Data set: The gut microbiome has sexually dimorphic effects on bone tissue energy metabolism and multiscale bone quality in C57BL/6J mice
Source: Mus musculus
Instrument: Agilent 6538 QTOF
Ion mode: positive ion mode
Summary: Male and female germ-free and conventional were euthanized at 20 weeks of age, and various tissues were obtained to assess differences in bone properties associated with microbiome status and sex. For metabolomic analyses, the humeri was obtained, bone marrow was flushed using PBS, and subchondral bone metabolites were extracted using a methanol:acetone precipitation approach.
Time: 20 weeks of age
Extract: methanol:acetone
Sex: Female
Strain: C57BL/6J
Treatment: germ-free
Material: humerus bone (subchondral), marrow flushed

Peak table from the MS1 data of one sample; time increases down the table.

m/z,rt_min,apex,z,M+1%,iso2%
140.919,20.91,1.8e3,-,-,-
1543.937,20.93,1.1e3,-,-,-
111.943,20.96,2.2e3,-,-,-
214.915,20.98,4.8e3,-,-,-
297.164,20.98,1.3e3,-,-,-
198.909,20.98,1.2e3,-,-,-
118.964,20.98,1.1e3,-,-,-
130.978,21.00,2.6e3,-,-,-
111.940,21.00,2.2e3,-,-,-
138.994,21.00,2.1e3,-,-,-
139.002,21.00,1.7e3,-,-,-
243.936,21.00,1.4e3,-,-,-
217.103,21.02,4.5e3,-,-,-
105.940,21.02,1.8e3,-,-,-
120.952,21.05,1.8e3,-,-,-
120.968,21.07,4.8e3,-,-,-
158.976,21.07,3.9e3,-,-,-
153.000,21.07,1.9e3,-,-,-
147.087,21.07,1.7e3,-,-,-
1259.933,21.07,1.5e3,-,-,-
150.929,21.07,1.4e3,-,-,-
112.987,21.07,1.3e3,-,-,-
110.067,21.07,1.1e3,-,-,-
134.891,21.09,5.2e3,-,-,-
114.951,21.09,3.5e3,-,-,-
294.896,21.09,1.1e3,-,-,-
244.915,21.12,1.9e3,-,-,-
114.985,21.12,1.6e3,-,-,-
134.988,21.14,1.9e3,-,-,-
150.912,21.14,1.5e3,-,-,-
124.986,21.14,9.5e2,-,-,-
130.982,21.16,2.4e3,-,-,-
149.021,21.16,1.2e3,-,-,-
110.970,21.18,1.4e3,-,-,-
269.129,21.18,9.8e2,-,-,-
1521.953,21.21,1.1e3,-,-,-
301.134,21.23,2.1e3,-,-,-
305.239,21.23,1.6e3,-,-,-
173.076,21.23,1.4e3,-,-,-
319.219,21.23,1.1e3,-,-,-
